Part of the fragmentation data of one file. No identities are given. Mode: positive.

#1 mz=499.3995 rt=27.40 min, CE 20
127.028 / 0.03
133.086 / 0.02
137.997 / 0.03
178.229 / 0.05
199.245 / 0.02
203.039 / 0.02
209.848 / 0.02
242.058 / 0.03
350.893 / 0.03
499.398 / 1.00

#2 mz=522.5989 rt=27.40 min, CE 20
81.079 / 0.06
107.071 / 0.06
109.095 / 0.04
174.040 / 0.06
177.086 / 0.04
178.228 / 0.10
180.003 / 0.07
419.970 / 0.07
444.097 / 0.07
522.599 / 1.00

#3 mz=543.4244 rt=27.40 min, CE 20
133.086 / 0.01
186.949 / 0.01
190.195 / 0.01
222.264 / 0.01
315.290 / 0.02
383.463 / 0.01
393.082 / 0.01
443.946 / 0.01
480.108 / 0.02
543.424 / 1.00

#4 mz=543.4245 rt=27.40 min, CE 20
88.005 / 0.06
177.980 / 0.05
202.950 / 0.04
227.276 / 0.07
262.818 / 0.07
264.318 / 0.07
285.800 / 0.06
353.200 / 0.04
482.803 / 0.06
543.423 / 1.00

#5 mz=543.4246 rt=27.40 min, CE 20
64.995 / 0.04
114.096 / 0.04
126.944 / 0.04
239.081 / 0.04
283.886 / 0.04
293.116 / 0.03
395.716 / 0.05
437.789 / 0.04
479.136 / 0.04
543.424 / 1.00

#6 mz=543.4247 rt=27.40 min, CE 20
56.083 / 0.02
62.886 / 0.02
95.034 / 0.02
146.181 / 0.02
166.089 / 0.02
324.001 / 0.02
339.974 / 0.02
480.104 / 0.03
501.964 / 0.02
543.424 / 1.00

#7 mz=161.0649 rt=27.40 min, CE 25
78.931 / 0.17
96.941 / 0.18
104.031 / 0.22
113.036 / 0.18
117.039 / 0.21
119.002 / 0.16
119.957 / 0.54
126.044 / 0.78
139.052 / 1.00
161.065 / 0.34

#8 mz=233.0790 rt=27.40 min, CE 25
84.960 / 0.30
100.991 / 0.15
119.002 / 0.40
145.018 / 0.21
163.028 / 1.00
176.901 / 0.16
189.044 / 0.26
194.912 / 0.37
207.054 / 0.40
212.922 / 0.17

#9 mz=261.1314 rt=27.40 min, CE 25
90.977 / 1.00

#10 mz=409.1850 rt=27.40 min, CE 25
53.959 / 0.02
67.062 / 0.02
80.948 / 0.06
90.977 / 0.03
107.967 / 0.02
184.889 / 0.03
190.170 / 0.02
220.935 / 0.02
277.701 / 0.02
409.184 / 1.00

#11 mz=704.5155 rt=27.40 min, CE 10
563.499 / 1.00
592.533 / 0.03
704.517 / 0.20

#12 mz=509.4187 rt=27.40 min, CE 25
86.904 / 0.01
90.977 / 0.02
166.060 / 0.01
214.918 / 0.02
232.928 / 0.04
318.876 / 0.02
329.772 / 0.02
336.888 / 0.02
439.844 / 0.02
509.419 / 1.00

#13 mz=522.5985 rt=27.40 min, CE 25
73.912 / 0.01
80.948 / 0.03
89.060 / 0.02
126.071 / 0.02
178.228 / 0.08
273.294 / 0.02
332.173 / 0.02
342.371 / 0.03
522.598 / 1.00

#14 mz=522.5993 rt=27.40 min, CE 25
145.110 / 0.06
224.986 / 0.06
242.799 / 0.05
338.657 / 0.06
391.021 / 0.06
399.083 / 0.06
452.708 / 0.06
464.210 / 0.06
493.457 / 0.07
522.598 / 1.00

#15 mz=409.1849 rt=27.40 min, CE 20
90.977 / 0.05
95.933 / 0.04
96.923 / 0.04
107.967 / 0.05
132.833 / 0.04
215.919 / 0.04
269.302 / 0.04
351.277 / 0.04
385.768 / 0.04
409.184 / 1.00

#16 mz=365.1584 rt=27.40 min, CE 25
52.971 / 0.02
82.945 / 0.02
187.074 / 0.02
195.874 / 0.02
233.071 / 0.02
285.132 / 0.01
292.054 / 0.02
303.368 / 0.02
350.093 / 0.02
365.158 / 1.00

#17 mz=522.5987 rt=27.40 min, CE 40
67.059 / 0.03
102.880 / 0.04
107.098 / 0.04
179.231 / 0.04
204.128 / 0.05
226.079 / 0.03
230.819 / 0.03
239.822 / 0.03
346.744 / 0.03
522.598 / 1.00

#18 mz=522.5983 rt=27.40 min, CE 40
73.957 / 0.02
80.948 / 0.03
90.977 / 0.03
107.967 / 0.02
171.003 / 0.02
259.942 / 0.02
323.780 / 0.02
368.717 / 0.02
377.270 / 0.02
522.598 / 1.00

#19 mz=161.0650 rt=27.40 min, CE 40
56.965 / 1.00
57.935 / 0.13
78.931 / 0.33
91.023 / 0.16
96.941 / 0.41
100.991 / 0.20
104.031 / 0.12
119.002 / 0.58
119.957 / 0.17
137.012 / 0.18

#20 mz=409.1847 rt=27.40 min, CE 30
62.001 / 0.04
80.948 / 0.16
82.945 / 0.05
90.977 / 0.10
136.049 / 0.04
184.890 / 0.06
245.225 / 0.05
334.812 / 0.07
406.677 / 0.05
409.184 / 1.00

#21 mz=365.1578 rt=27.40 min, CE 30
80.948 / 0.19
90.977 / 0.11
137.044 / 0.05
178.229 / 0.13
184.889 / 0.06
198.987 / 0.08
207.054 / 0.05
228.998 / 1.00
229.996 / 0.34
365.157 / 0.28

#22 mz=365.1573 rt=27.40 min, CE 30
80.948 / 0.19
90.977 / 0.10
184.889 / 0.06
198.988 / 0.07
201.883 / 0.04
202.982 / 0.08
228.998 / 1.00
229.996 / 0.29
326.240 / 0.04
365.157 / 0.32

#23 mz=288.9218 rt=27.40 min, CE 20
90.976 / 1.00
220.934 / 0.44
242.906 / 0.02

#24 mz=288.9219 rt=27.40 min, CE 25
71.084 / 0.01
90.976 / 1.00
220.934 / 0.10
242.906 / 0.02

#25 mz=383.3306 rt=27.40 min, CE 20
81.070 / 0.01
325.274 / 0.03
336.895 / 0.01
342.018 / 0.03
343.015 / 0.02
359.029 / 0.01
360.029 / 0.09
361.026 / 0.06
365.320 / 0.01
383.331 / 1.00

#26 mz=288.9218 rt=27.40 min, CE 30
71.084 / 0.01
90.976 / 1.00
193.998 / 0.01
220.934 / 0.02
242.906 / 0.01

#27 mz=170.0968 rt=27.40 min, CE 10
93.058 / 0.01
95.013 / 0.01
119.957 / 0.01
124.040 / 0.01
128.951 / 0.01
147.025 / 0.02
165.036 / 0.01
170.097 / 1.00

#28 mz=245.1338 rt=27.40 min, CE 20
117.085 / 0.05
173.014 / 0.13
176.001 / 0.04
180.955 / 0.04
184.889 / 0.08
196.029 / 0.04
207.016 / 0.12
209.012 / 0.14
227.122 / 0.12
245.133 / 1.00

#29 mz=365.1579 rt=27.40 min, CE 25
80.948 / 0.03
90.977 / 0.03
184.889 / 0.01
321.122 / 0.01
365.158 / 1.00

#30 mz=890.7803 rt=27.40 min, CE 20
243.210 / 0.37
261.221 / 1.00
277.215 / 0.41
283.262 / 0.58
313.273 / 0.19
317.247 / 0.20
573.487 / 0.24
577.519 / 0.33
589.482 / 0.21
599.503 / 0.26

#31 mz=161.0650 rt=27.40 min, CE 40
56.965 / 1.00
57.935 / 0.14
78.931 / 0.24
96.941 / 0.28
113.036 / 0.08
119.002 / 0.30
119.957 / 0.30
137.012 / 0.26
137.968 / 0.09
142.018 / 0.14

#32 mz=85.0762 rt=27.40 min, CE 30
56.050 / 0.02
85.076 / 1.00

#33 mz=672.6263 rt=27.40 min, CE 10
459.280 / 0.01
529.373 / 0.02
655.514 / 0.01
672.626 / 1.00

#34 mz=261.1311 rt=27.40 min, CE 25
261.131 / 1.00

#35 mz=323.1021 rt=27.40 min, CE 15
107.967 / 0.04
259.843 / 0.34
277.096 / 1.00
277.853 / 0.41
278.100 / 0.33
282.859 / 0.46
282.906 / 0.37
300.870 / 0.48
300.916 / 0.12
323.102 / 0.04

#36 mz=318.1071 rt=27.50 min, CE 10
233.022 / 0.06
253.862 / 0.12
253.900 / 0.08
254.894 / 0.07
276.879 / 0.36
276.898 / 0.14
294.834 / 0.09
294.910 / 0.17
295.091 / 0.26
318.107 / 1.00

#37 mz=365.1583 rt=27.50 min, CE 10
81.873 / 0.01
110.980 / 0.02
210.190 / 0.02
220.935 / 0.02
247.299 / 0.02
296.865 / 0.03
297.929 / 0.01
300.885 / 0.02
353.741 / 0.02
365.158 / 1.00

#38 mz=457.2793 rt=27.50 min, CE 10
80.948 / 0.03
150.928 / 0.03
178.226 / 0.10
306.897 / 0.05
307.893 / 0.07
308.890 / 0.06
403.878 / 0.03
436.404 / 0.03
441.929 / 0.04
457.278 / 1.00

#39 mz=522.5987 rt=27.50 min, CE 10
112.042 / 0.05
114.912 / 0.05
178.227 / 0.12
277.696 / 0.05
343.917 / 0.06
366.397 / 0.04
368.831 / 0.05
390.333 / 0.05
455.850 / 0.05
522.598 / 1.00

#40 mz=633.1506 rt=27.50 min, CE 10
119.127 / 0.02
129.002 / 0.03
179.821 / 0.03
272.858 / 0.03
314.285 / 0.03
396.449 / 0.03
402.825 / 0.03
633.152 / 1.00

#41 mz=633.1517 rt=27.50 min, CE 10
127.091 / 0.02
359.185 / 0.04
384.359 / 0.03
461.562 / 0.04
546.113 / 0.03
633.151 / 1.00

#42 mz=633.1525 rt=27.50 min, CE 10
55.973 / 0.05
178.227 / 0.12
180.181 / 0.05
302.745 / 0.05
312.677 / 0.05
337.765 / 0.05
446.355 / 0.05
530.332 / 0.05
600.958 / 0.05
633.151 / 1.00

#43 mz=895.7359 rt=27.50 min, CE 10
894.722 / 0.09
895.735 / 1.00

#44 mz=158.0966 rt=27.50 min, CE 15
75.935 / 0.05
86.096 / 0.03
93.946 / 0.07
98.961 / 0.04
112.112 / 0.10
115.964 / 0.06
116.962 / 0.90
134.973 / 0.39
139.987 / 0.03
158.097 / 1.00

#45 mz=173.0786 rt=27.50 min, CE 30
103.004 / 0.01
120.003 / 0.01
173.079 / 1.00

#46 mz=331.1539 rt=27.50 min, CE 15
118.127 / 0.03
248.862 / 0.10
266.874 / 0.24
267.871 / 0.05
268.063 / 0.03
289.929 / 0.07
307.940 / 0.08
308.938 / 0.04
311.872 / 0.04
331.154 / 1.00

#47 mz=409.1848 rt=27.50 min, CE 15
107.967 / 0.04
172.115 / 0.03
220.935 / 0.04
251.847 / 0.03
293.254 / 0.03
334.355 / 0.03
340.863 / 0.05
344.795 / 0.03
362.807 / 0.04
409.184 / 1.00

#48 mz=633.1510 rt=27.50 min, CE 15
71.078 / 0.03
99.952 / 0.03
133.142 / 0.03
171.170 / 0.03
192.863 / 0.03
271.307 / 0.03
288.922 / 0.05
292.305 / 0.03
590.838 / 0.03
633.151 / 1.00

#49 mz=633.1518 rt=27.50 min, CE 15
58.970 / 0.06
69.062 / 0.05
140.917 / 0.05
178.228 / 0.15
249.282 / 0.06
293.091 / 0.05
318.837 / 0.05
533.695 / 0.06
559.525 / 0.05
633.150 / 1.00

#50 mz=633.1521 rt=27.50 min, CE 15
80.951 / 0.06
131.989 / 0.06
164.820 / 0.06
249.019 / 0.06
257.307 / 0.06
307.264 / 0.06
348.840 / 0.06
543.149 / 0.06
559.351 / 0.06
633.152 / 1.00

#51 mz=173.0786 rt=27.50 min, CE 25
173.079 / 1.00

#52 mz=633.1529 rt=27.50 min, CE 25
82.945 / 0.07
98.905 / 0.07
110.015 / 0.07
128.869 / 0.05
216.150 / 0.07
237.185 / 0.06
296.916 / 0.04
380.462 / 0.04
465.448 / 0.08
633.152 / 1.00

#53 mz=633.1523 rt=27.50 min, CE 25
75.096 / 0.06
80.948 / 0.10
90.977 / 0.09
148.132 / 0.06
393.217 / 0.07
398.297 / 0.06
482.246 / 0.06
511.052 / 0.06
606.201 / 0.06
633.151 / 1.00

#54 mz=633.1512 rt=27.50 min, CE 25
62.002 / 0.02
71.968 / 0.04
80.948 / 0.05
83.927 / 0.03
190.127 / 0.02
300.118 / 0.03
425.703 / 0.03
583.020 / 0.03
633.151 / 1.00

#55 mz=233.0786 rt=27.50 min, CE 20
115.054 / 0.06
119.002 / 0.06
163.028 / 0.14
181.038 / 0.17
204.054 / 0.18
207.054 / 0.42
212.921 / 0.07
215.088 / 0.11
230.070 / 0.15
233.079 / 1.00

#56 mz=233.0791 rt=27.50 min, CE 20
84.960 / 0.14
119.002 / 0.10
163.028 / 0.30
178.227 / 0.13
189.044 / 0.13
194.911 / 0.19
207.055 / 0.31
210.899 / 0.10
212.922 / 0.13
233.080 / 1.00

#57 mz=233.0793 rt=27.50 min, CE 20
84.960 / 0.13
119.002 / 0.07
163.028 / 0.36
186.044 / 0.09
189.044 / 0.15
194.911 / 0.11
207.055 / 0.39
209.979 / 0.07
212.922 / 0.08
233.080 / 1.00

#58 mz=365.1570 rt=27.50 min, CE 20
80.948 / 0.02
126.927 / 0.01
172.143 / 0.01
183.786 / 0.01
209.006 / 0.01
215.964 / 0.02
240.165 / 0.01
272.992 / 0.01
333.197 / 0.01
365.157 / 1.00

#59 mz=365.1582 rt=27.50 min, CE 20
52.051 / 0.01
88.008 / 0.01
110.882 / 0.01
178.228 / 0.02
194.996 / 0.01
224.214 / 0.02
304.134 / 0.01
365.158 / 1.00

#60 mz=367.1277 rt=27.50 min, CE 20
80.948 / 0.02
90.977 / 0.03
107.967 / 0.04
220.936 / 0.02
232.928 / 0.03
277.097 / 0.02
321.123 / 1.00
325.870 / 0.02
343.801 / 0.03
343.882 / 0.03

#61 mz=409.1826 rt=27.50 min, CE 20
59.907 / 0.03
80.948 / 0.03
125.942 / 0.03
152.881 / 0.03
156.138 / 0.03
178.226 / 0.05
220.934 / 0.03
339.162 / 0.02
344.798 / 0.05
409.183 / 1.00

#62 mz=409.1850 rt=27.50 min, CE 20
145.174 / 0.06
152.129 / 0.04
152.149 / 0.06
219.889 / 0.03
252.119 / 0.03
266.188 / 0.05
409.183 / 1.00

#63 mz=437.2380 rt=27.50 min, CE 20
73.895 / 0.01
94.133 / 0.01
220.934 / 0.02
285.345 / 0.01
288.923 / 0.03
353.291 / 0.01
362.333 / 0.01
382.337 / 0.01
383.955 / 0.01
437.237 / 1.00

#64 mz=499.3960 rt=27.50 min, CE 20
80.948 / 0.03
107.967 / 0.02
129.062 / 0.03
178.215 / 0.05
274.238 / 0.03
365.661 / 0.03
371.691 / 0.03
398.247 / 0.03
435.313 / 0.03
499.397 / 1.00

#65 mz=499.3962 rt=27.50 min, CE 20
111.074 / 0.02
140.177 / 0.02
225.239 / 0.03
248.250 / 0.02
259.968 / 0.03
275.852 / 0.02
290.924 / 0.02
374.885 / 0.02
497.248 / 0.03
499.397 / 1.00

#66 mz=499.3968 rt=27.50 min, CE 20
57.919 / 0.02
73.010 / 0.02
82.873 / 0.02
94.960 / 0.02
96.876 / 0.02
224.782 / 0.02
277.329 / 0.02
330.952 / 0.02
350.892 / 0.02
499.397 / 1.00

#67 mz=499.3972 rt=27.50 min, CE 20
98.923 / 0.03
136.826 / 0.02
156.945 / 0.03
165.864 / 0.03
214.212 / 0.03
239.130 / 0.03
299.745 / 0.03
334.351 / 0.03
408.238 / 0.03
499.397 / 1.00

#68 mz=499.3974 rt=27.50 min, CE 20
99.909 / 0.02
211.053 / 0.02
269.260 / 0.02
308.228 / 0.02
344.706 / 0.02
350.304 / 0.02
369.280 / 0.02
398.658 / 0.02
422.402 / 0.02
499.398 / 1.00

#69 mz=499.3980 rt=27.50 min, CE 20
57.978 / 0.02
71.041 / 0.01
145.847 / 0.03
215.213 / 0.02
354.885 / 0.01
499.398 / 1.00

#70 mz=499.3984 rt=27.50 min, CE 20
57.043 / 0.04
57.959 / 0.05
140.089 / 0.06
210.149 / 0.07
233.921 / 0.07
327.253 / 0.06
329.774 / 0.08
443.841 / 0.07
499.396 / 1.00

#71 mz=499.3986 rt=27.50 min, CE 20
88.912 / 0.02
105.053 / 0.01
141.023 / 0.02
155.051 / 0.01
183.047 / 0.02
298.697 / 0.02
349.411 / 0.02
350.892 / 0.02
366.381 / 0.02
499.398 / 1.00

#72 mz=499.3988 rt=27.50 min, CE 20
133.086 / 0.01
136.068 / 0.02
164.069 / 0.01
202.768 / 0.01
350.893 / 0.02
411.435 / 0.01
436.072 / 0.01
439.950 / 0.02
489.212 / 0.01
499.398 / 1.00

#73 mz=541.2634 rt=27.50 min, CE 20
143.022 / 0.03
146.959 / 0.03
204.783 / 0.03
204.998 / 0.03
216.745 / 0.04
259.281 / 0.03
348.364 / 0.04
416.159 / 0.03
538.219 / 0.04
541.263 / 1.00

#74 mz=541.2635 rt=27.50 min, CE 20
57.070 / 0.03
98.116 / 0.03
122.000 / 0.02
239.822 / 0.03
241.171 / 0.03
425.061 / 0.03
425.094 / 0.03
509.809 / 0.02
538.824 / 0.03
541.263 / 1.00

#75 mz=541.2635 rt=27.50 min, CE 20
72.064 / 0.03
133.086 / 0.04
153.907 / 0.03
178.226 / 0.05
197.850 / 0.03
327.201 / 0.05
467.284 / 0.03
495.878 / 0.03
496.247 / 0.03
541.263 / 1.00

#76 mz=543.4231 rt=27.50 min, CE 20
86.069 / 0.05
153.085 / 0.05
256.324 / 0.06
273.091 / 0.05
299.996 / 0.05
410.917 / 0.05
441.673 / 0.06
506.727 / 0.05
521.679 / 0.05
543.424 / 1.00

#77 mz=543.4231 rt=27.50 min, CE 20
69.979 / 0.02
99.112 / 0.02
100.998 / 0.02
125.167 / 0.02
209.926 / 0.02
295.002 / 0.03
303.240 / 0.02
411.836 / 0.02
521.736 / 0.02
543.424 / 1.00

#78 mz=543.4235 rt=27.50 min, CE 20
82.980 / 0.02
172.064 / 0.01
240.977 / 0.01
263.726 / 0.02
288.701 / 0.02
295.099 / 0.02
412.689 / 0.02
480.107 / 0.05
520.549 / 0.02
543.424 / 1.00

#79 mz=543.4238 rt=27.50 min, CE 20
91.007 / 0.03
123.024 / 0.04
198.827 / 0.04
294.249 / 0.03
309.381 / 0.04
338.068 / 0.04
459.456 / 0.04
480.104 / 0.04
520.003 / 0.04
543.424 / 1.00

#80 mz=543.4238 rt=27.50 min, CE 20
127.854 / 0.04
163.043 / 0.04
273.914 / 0.04
321.166 / 0.03
325.256 / 0.03
376.405 / 0.03
402.858 / 0.03
413.936 / 0.04
425.109 / 0.04
543.423 / 1.00

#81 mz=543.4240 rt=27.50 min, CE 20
184.957 / 0.04
258.780 / 0.04
260.297 / 0.04
301.064 / 0.03
327.084 / 0.03
370.932 / 0.04
456.807 / 0.04
473.331 / 0.04
522.098 / 0.03
543.424 / 1.00

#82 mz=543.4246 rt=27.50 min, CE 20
147.162 / 0.02
165.057 / 0.02
166.881 / 0.02
178.213 / 0.02
254.023 / 0.02
368.330 / 0.02
396.849 / 0.02
461.096 / 0.02
511.397 / 0.02
543.424 / 1.00

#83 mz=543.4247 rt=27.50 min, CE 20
51.967 / 0.01
161.824 / 0.01
215.090 / 0.02
291.149 / 0.02
319.345 / 0.02
454.118 / 0.02
480.107 / 0.03
482.094 / 0.02
516.384 / 0.02
543.424 / 1.00

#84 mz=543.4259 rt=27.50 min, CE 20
133.086 / 0.02
173.928 / 0.02
186.943 / 0.02
357.987 / 0.01
420.850 / 0.02
451.555 / 0.02
480.108 / 0.02
484.481 / 0.02
523.735 / 0.02
543.424 / 1.00

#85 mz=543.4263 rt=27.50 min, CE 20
107.967 / 0.05
140.057 / 0.03
171.917 / 0.03
257.858 / 0.04
266.170 / 0.03
336.215 / 0.03
451.264 / 0.03
480.107 / 0.04
536.461 / 0.04
543.424 / 1.00

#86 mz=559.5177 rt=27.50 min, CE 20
128.098 / 0.04
146.891 / 0.04
220.934 / 0.03
320.376 / 0.03
333.231 / 0.04
337.392 / 0.03
369.864 / 0.05
405.334 / 0.03
479.851 / 0.03
559.518 / 1.00

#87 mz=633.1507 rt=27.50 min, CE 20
254.939 / 0.03
256.784 / 0.04
299.224 / 0.04
310.754 / 0.03
337.405 / 0.03
403.193 / 0.04
407.194 / 0.04
506.976 / 0.04
624.577 / 0.04
633.151 / 1.00

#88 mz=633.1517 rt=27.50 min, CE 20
80.948 / 0.06
90.977 / 0.07
107.967 / 0.06
258.848 / 0.05
271.118 / 0.05
302.350 / 0.05
440.843 / 0.05
513.841 / 0.05
515.335 / 0.05
633.151 / 1.00

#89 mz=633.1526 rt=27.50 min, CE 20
55.990 / 0.05
80.948 / 0.06
121.108 / 0.05
176.789 / 0.05
332.180 / 0.05
358.733 / 0.05
387.786 / 0.05
391.293 / 0.04
480.745 / 0.05
633.151 / 1.00

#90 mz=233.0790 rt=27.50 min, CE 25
56.965 / 0.10
84.960 / 0.31
119.002 / 0.19
145.017 / 0.12
163.028 / 0.51
175.131 / 0.10
189.044 / 0.28
194.912 / 0.24
207.055 / 0.31
233.080 / 1.00

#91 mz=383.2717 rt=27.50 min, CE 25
159.021 / 1.00
173.093 / 0.01
246.860 / 0.01
255.110 / 0.02
271.146 / 0.02
295.836 / 0.02
308.901 / 0.02
314.848 / 0.02
327.080 / 0.02
336.897 / 0.04

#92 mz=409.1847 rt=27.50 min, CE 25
80.948 / 0.17
220.935 / 0.15
232.929 / 0.07
236.922 / 0.09
247.903 / 0.06
344.800 / 0.10
345.798 / 0.06
362.810 / 0.05
365.148 / 0.06
409.184 / 1.00

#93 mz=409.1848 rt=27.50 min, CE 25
80.948 / 0.06
82.945 / 0.04
107.967 / 0.06
151.104 / 0.04
220.935 / 0.06
245.042 / 0.04
282.239 / 0.04
344.797 / 0.04
362.806 / 0.04
409.184 / 1.00

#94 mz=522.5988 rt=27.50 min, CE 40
58.081 / 0.02
79.001 / 0.02
80.948 / 0.04
95.087 / 0.03
181.994 / 0.02
214.223 / 0.02
277.019 / 0.03
292.911 / 0.03
522.598 / 1.00

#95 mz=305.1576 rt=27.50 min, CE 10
258.882 / 0.01
281.898 / 0.01
305.157 / 1.00

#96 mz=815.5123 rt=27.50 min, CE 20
815.512 / 1.00

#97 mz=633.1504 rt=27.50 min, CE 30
80.948 / 0.16
82.945 / 0.06
178.225 / 0.09
223.145 / 0.03
296.822 / 0.04
312.685 / 0.05
331.152 / 0.05
418.057 / 0.05
464.207 / 0.06
633.151 / 1.00

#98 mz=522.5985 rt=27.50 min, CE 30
80.948 / 0.03
90.977 / 0.02
107.967 / 0.02
298.360 / 0.02
369.401 / 0.02
395.061 / 0.02
475.751 / 0.02
490.763 / 0.02
502.221 / 0.02
522.598 / 1.00

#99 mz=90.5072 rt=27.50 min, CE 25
56.965 / 0.47
57.935 / 0.58
60.045 / 0.09
61.040 / 0.06
74.938 / 0.13
75.936 / 0.15
77.013 / 0.18
84.946 / 0.17
86.018 / 0.21
88.005 / 1.00

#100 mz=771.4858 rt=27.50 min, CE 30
771.486 / 1.00

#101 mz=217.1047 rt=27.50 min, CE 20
133.930 / 0.01
135.926 / 0.08
151.941 / 0.01
152.938 / 0.01
153.937 / 0.09
176.953 / 0.03
176.972 / 0.01
193.905 / 0.01
193.999 / 0.01
217.105 / 1.00

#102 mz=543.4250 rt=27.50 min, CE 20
543.263 / 0.01
543.424 / 1.00

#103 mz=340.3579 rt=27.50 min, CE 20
340.094 / 0.01
340.358 / 1.00

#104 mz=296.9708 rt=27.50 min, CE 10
214.918 / 0.59
232.928 / 1.00
246.944 / 0.01
250.939 / 0.21
255.945 / 0.25
273.955 / 0.04

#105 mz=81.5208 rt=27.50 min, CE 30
56.965 / 1.00
74.976 / 0.01
79.018 / 0.04

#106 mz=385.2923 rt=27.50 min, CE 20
362.026 / 0.01
385.292 / 1.00

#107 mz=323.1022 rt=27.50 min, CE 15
276.865 / 0.03
277.096 / 1.00
277.853 / 0.05
282.860 / 0.03
282.906 / 0.04
294.875 / 0.04
299.870 / 0.05
300.063 / 0.03
300.870 / 0.06
323.102 / 0.06

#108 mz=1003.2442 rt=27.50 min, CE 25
286.985 / 0.04
299.057 / 0.05
355.066 / 0.10
356.066 / 0.08
357.063 / 0.12
358.063 / 0.05
359.024 / 0.06
360.025 / 0.05
361.021 / 0.07
1003.243 / 1.00

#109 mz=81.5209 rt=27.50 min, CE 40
54.034 / 0.01
56.965 / 1.00
74.976 / 0.01
79.018 / 0.04

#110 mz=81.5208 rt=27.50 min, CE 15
56.965 / 1.00
70.013 / 0.01
79.018 / 0.07

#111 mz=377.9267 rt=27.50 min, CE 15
80.948 / 0.02
90.977 / 0.04
228.998 / 1.00
229.876 / 0.02
229.996 / 0.08
238.908 / 0.02
239.905 / 0.05
290.969 / 0.03
308.979 / 0.02
377.927 / 0.17

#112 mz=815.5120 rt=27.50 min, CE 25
87.039 / 0.25
89.055 / 0.60
114.062 / 0.30
133.081 / 0.29
184.069 / 0.28
227.197 / 1.00
687.566 / 0.40

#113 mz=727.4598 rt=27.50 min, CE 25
89.056 / 1.00
133.082 / 0.33
227.197 / 0.82

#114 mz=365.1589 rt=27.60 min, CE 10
108.927 / 0.02
117.133 / 0.02
155.875 / 0.02
207.166 / 0.02
249.962 / 0.02
284.979 / 0.02
296.867 / 0.02
300.919 / 0.02
331.155 / 0.02
365.158 / 1.00

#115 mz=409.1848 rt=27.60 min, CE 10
81.056 / 0.02
134.009 / 0.02
279.120 / 0.02
314.251 / 0.02
344.796 / 0.03
367.812 / 0.03
368.810 / 0.02
368.867 / 0.02
376.418 / 0.02
409.184 / 1.00

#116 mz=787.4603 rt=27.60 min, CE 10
136.047 / 0.03
184.072 / 0.03
311.294 / 0.01
369.352 / 0.02
370.353 / 0.01
787.459 / 1.00

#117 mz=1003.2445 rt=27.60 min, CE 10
371.097 / 0.08
372.098 / 0.07
373.095 / 0.10
374.095 / 0.05
431.082 / 0.04
445.117 / 0.03
446.117 / 0.03
447.115 / 0.07
448.114 / 0.04
1003.243 / 1.00

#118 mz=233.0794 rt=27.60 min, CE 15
96.922 / 0.03
163.028 / 0.06
182.012 / 0.03
204.055 / 0.04
205.028 / 0.03
207.054 / 0.17
209.979 / 0.05
212.923 / 0.04
230.071 / 0.08
233.079 / 1.00

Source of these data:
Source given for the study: Homo sapiens
Dataset: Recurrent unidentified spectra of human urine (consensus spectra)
